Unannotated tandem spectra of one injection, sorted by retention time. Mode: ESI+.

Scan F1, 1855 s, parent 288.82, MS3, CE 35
153.0377 / 8, 188.8090 / 41, 193.1222 / 100, 195.0438 / 22, 206.9980 / 33, 211.0753 / 24, 221.0196 / 16, 222.9566 / 15, 229.2133 / 21, 253.3201 / 81, 261.2277 / 18, 270.6213 / 41

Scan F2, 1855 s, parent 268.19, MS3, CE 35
172.8817 / 4, 212.0622 / 100

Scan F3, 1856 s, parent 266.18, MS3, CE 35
104.9206 / 8, 122.0495 / 5, 134.0111 / 27, 145.9670 / 5, 248.0892 / 100

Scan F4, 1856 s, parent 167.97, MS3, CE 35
108.0045 / 5, 109.9727 / 100, 122.1490 / 8, 126.0318 / 78, 126.9740 / 10, 138.0616 / 14, 150.0968 / 64

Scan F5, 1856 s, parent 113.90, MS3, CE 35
95.8942 / 100

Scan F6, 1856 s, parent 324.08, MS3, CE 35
185.9370 / 12, 197.9566 / 13, 203.8730 / 14, 227.9389 / 12, 233.9579 / 92, 239.9928 / 8, 246.8328 / 4, 252.2021 / 6, 256.8130 / 4, 257.9589 / 4, 270.1074 / 27, 288.0119 / 100, 306.0376 / 56

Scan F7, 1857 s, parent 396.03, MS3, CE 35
198.1509 / 18, 245.4482 / 9, 276.0201 / 39, 305.7821 / 9, 378.0609 / 45, 386.9937 / 100, 390.5790 / 44

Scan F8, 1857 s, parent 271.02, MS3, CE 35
105.8833 / 14, 127.0271 / 19, 181.1418 / 34, 205.1430 / 100, 211.1186 / 28, 243.1383 / 42

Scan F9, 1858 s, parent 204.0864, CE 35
95.9603 / 20, 113.9289 / 58, 125.9274 / 24, 137.9452 / 25, 144.0044 / 12, 145.0031 / 4, 150.0272 / 8, 155.9562 / 18, 167.9226 / 100, 186.0684 / 39

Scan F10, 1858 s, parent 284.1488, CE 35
266.1634 / 100

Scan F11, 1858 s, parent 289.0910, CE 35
126.9977 / 53, 144.9116 / 9, 157.0590 / 5, 163.0528 / 4, 166.9154 / 4, 179.1105 / 11, 183.0410 / 6, 190.0617 / 5, 193.1292 / 11, 200.0010 / 5, 208.0691 / 11, 208.9742 / 5, 210.9418 / 4, 214.8087 / 6, 222.9745 / 15, 228.9943 / 7, 235.2598 / 14, 241.1609 / 8, 243.1526 / 17, 244.8388 / 6, 252.9335 / 47, 261.2125 / 11, 271.0361 / 100, 279.8640 / 40

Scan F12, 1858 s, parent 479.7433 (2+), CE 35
398.7813 / 6, 437.7346 / 22, 443.7629 / 15, 452.7460 / 81, 461.6460 / 100, 462.5156 / 7, 470.8223 / 18

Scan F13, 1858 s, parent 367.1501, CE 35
204.9944 / 8, 229.1196 / 8, 331.2368 / 13, 349.1308 / 100, 350.2811 / 4

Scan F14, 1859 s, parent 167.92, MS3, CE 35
109.8746 / 100, 125.9979 / 78, 127.0803 / 8, 137.9304 / 22, 150.0435 / 65

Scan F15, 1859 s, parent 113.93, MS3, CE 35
95.8967 / 100

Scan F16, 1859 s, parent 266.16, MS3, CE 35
104.9784 / 8, 122.0185 / 8, 134.0105 / 36, 146.0625 / 4, 248.2108 / 100

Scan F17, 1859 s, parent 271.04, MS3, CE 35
120.9260 / 18, 126.9602 / 52, 139.0330 / 18, 167.3393 / 13, 193.1335 / 40, 211.1951 / 45, 215.0746 / 30, 234.5339 / 17, 235.1969 / 100, 253.0718 / 80

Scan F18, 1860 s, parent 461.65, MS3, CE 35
371.2697 / 5, 385.2946 / 4, 419.3118 / 6, 425.5456 / 5, 434.8197 / 9, 437.8442 / 23, 443.7020 / 96, 445.1726 / 10, 452.7464 / 100

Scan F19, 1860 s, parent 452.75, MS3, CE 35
385.3881 / 6, 410.7603 / 5, 416.8464 / 4, 425.6593 / 17, 434.8240 / 16, 443.7291 / 100, 444.3842 / 9

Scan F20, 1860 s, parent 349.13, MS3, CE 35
202.1524 / 6, 204.9604 / 6, 229.0839 / 73, 247.1153 / 5, 271.1065 / 22, 276.2696 / 11, 303.2891 / 7, 313.1538 / 7, 314.2419 / 5, 331.1269 / 100, 332.1442 / 87

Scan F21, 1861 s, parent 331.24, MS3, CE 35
160.1576 / 10, 168.0724 / 8, 172.9182 / 15, 210.2599 / 6, 228.0832 / 5, 228.9787 / 34, 253.1722 / 29, 254.0995 / 9, 258.0255 / 22, 269.2425 / 8, 271.0230 / 100, 284.8559 / 20, 301.2288 / 8, 313.4352 / 33, 314.1454 / 13

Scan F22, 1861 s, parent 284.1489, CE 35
266.1493 / 100

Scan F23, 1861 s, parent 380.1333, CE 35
236.1313 / 23, 290.1534 / 5, 362.1850 / 100

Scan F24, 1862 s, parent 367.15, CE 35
205.0195 / 10, 229.1853 / 7, 271.2166 / 7, 331.1772 / 13, 349.1362 / 100, 350.2243 / 4

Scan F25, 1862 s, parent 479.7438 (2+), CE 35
398.7968 / 4, 437.7603 / 24, 443.7909 / 14, 452.7488 / 100, 461.6478 / 80, 462.3748 / 6, 470.7902 / 15

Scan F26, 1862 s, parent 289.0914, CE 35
126.9849 / 37, 144.8672 / 13, 196.9830 / 5, 211.1381 / 6, 222.9024 / 6, 235.0549 / 6, 240.8604 / 6, 242.9459 / 13, 245.0999 / 9, 253.0437 / 30, 270.9985 / 100, 280.1824 / 26

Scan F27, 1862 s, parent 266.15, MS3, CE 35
104.9332 / 6, 133.9766 / 32, 188.1361 / 4, 248.1986 / 100

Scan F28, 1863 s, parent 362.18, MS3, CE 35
236.1237 / 100, 246.2438 / 7, 260.2824 / 5, 262.1564 / 11, 268.1564 / 5, 274.1337 / 9, 284.0566 / 7, 302.1408 / 19, 316.1954 / 9, 320.2833 / 27, 334.1568 / 12, 344.2560 / 17

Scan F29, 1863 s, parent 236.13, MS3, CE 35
119.9873 / 12, 147.9252 / 7, 176.0014 / 100, 218.0740 / 7

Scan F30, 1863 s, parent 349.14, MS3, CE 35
202.1243 / 9, 229.1692 / 75, 259.2020 / 4, 271.2016 / 36, 276.1687 / 13, 287.2216 / 5, 313.2602 / 8, 331.1701 / 100, 332.1245 / 56

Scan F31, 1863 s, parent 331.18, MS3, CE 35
145.2039 / 7, 169.1318 / 9, 204.0319 / 6, 212.3263 / 7, 217.2119 / 13, 228.2526 / 5, 234.3229 / 6, 249.0084 / 4, 250.1395 / 6, 253.2038 / 20, 258.2840 / 10, 271.0668 / 100, 285.0117 / 15, 290.4018 / 6, 301.2872 / 12, 313.0600 / 13, 314.0871 / 5

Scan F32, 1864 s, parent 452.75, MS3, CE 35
371.7247 / 5, 385.0117 / 4, 394.4027 / 4, 425.8050 / 22, 427.8827 / 4, 434.8967 / 11, 443.7541 / 100, 444.4979 / 5

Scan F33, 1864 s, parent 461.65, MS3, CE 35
252.3159 / 8, 428.9261 / 25, 434.7875 / 16, 437.7990 / 23, 443.8256 / 100, 452.8182 / 15, 453.9243 / 9

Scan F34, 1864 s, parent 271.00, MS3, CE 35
109.0646 / 20, 126.9887 / 12, 136.9878 / 16, 138.9751 / 23, 144.8806 / 11, 150.9379 / 7, 164.9474 / 7, 169.1175 / 14, 174.9023 / 14, 180.9146 / 17, 185.0145 / 23, 189.1461 / 5, 192.6983 / 20, 195.2214 / 14, 201.0856 / 5, 211.1088 / 44, 223.1104 / 39, 225.1864 / 13, 229.2987 / 6, 235.3149 / 12, 241.0986 / 23, 252.8951 / 100

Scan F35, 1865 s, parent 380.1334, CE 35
236.0880 / 20, 362.1551 / 100

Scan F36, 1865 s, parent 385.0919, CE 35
259.0853 / 10, 277.0231 / 36, 294.9525 / 72, 306.9878 / 11, 325.0053 / 73, 331.0945 / 5, 349.1315 / 43, 366.4453 / 7, 367.1403 / 100

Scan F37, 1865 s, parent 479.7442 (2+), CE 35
437.6825 / 14, 443.5446 / 12, 444.3459 / 4, 452.7812 / 100, 461.6075 / 62, 462.2584 / 6, 470.8416 / 17

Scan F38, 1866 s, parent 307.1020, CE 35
126.8512 / 5, 144.9849 / 28, 162.9217 / 4, 181.0313 / 5, 205.0710 / 4, 208.1124 / 8, 224.9639 / 5, 235.0127 / 4, 243.1268 / 5, 247.0615 / 10, 260.8992 / 17, 263.0448 / 5, 271.0439 / 18, 275.7455 / 6, 288.1519 / 21, 289.1069 / 100, 290.1933 / 10

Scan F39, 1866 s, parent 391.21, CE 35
149.0186 / 11, 229.0818 / 5, 278.9184 / 7, 355.2918 / 100, 373.1899 / 91

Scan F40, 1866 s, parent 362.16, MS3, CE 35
204.0918 / 4, 236.0695 / 100, 262.2034 / 15, 268.1148 / 5, 274.1587 / 7, 292.2366 / 5, 302.2503 / 22, 316.1972 / 6, 319.3219 / 6, 320.2731 / 26, 334.3860 / 14, 344.1563 / 21

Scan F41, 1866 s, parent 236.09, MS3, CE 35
120.0101 / 16, 147.7878 / 5, 165.9840 / 4, 176.1163 / 100, 218.0669 / 6

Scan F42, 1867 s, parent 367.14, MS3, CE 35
233.4310 / 4, 258.9315 / 6, 277.0392 / 8, 288.9896 / 5, 300.9656 / 6, 307.1440 / 6, 330.9773 / 16, 337.0830 / 15, 348.9732 / 100

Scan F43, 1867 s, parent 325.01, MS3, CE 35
223.7950 / 20, 234.7780 / 4, 264.9720 / 99, 289.1339 / 5, 307.0708 / 100

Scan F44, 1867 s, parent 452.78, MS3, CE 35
352.3835 / 5, 410.2213 / 5, 425.7990 / 17, 434.6712 / 15, 437.7234 / 7, 443.8051 / 100, 444.4138 / 9

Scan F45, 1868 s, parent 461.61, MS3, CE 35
205.0190 / 6, 212.9688 / 6, 223.3620 / 6, 270.3749 / 10, 294.1047 / 12, 299.2853 / 6, 300.0361 / 5, 349.2963 / 4, 359.9051 / 9, 380.3696 / 10, 395.3629 / 9, 413.2652 / 8, 425.1893 / 22, 426.0166 / 18, 426.8601 / 6, 428.9661 / 19, 434.5249 / 24, 437.9086 / 14, 443.7877 / 100, 452.7359 / 69

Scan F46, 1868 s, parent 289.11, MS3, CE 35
135.1717 / 18, 162.8749 / 27, 204.0095 / 10, 210.8422 / 39, 213.9886 / 25, 215.1297 / 93, 243.1417 / 100, 261.1888 / 44, 270.9638 / 62

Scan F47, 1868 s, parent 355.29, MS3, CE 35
307.2475 / 100, 337.3914 / 7

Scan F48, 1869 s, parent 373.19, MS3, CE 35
229.1067 / 7, 307.2944 / 11, 355.2163 / 100

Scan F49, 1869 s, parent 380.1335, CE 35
236.1380 / 21, 290.0582 / 4, 362.2131 / 100

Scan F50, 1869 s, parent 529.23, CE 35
349.1667 / 9, 367.1267 / 11, 493.2944 / 6, 511.1878 / 100

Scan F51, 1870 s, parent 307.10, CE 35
144.9717 / 29, 198.9724 / 5, 227.8489 / 4, 229.1650 / 7, 241.1297 / 6, 243.1237 / 8, 247.1403 / 12, 261.1075 / 11, 271.1246 / 24, 288.3002 / 21, 289.0872 / 100, 290.1154 / 10

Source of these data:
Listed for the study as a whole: food metagenome, blank sample
Instrument: LTQ-FT (Thermo Fisher Scientific)
Sample: organism: food metagenome; food: Honey
Dataset: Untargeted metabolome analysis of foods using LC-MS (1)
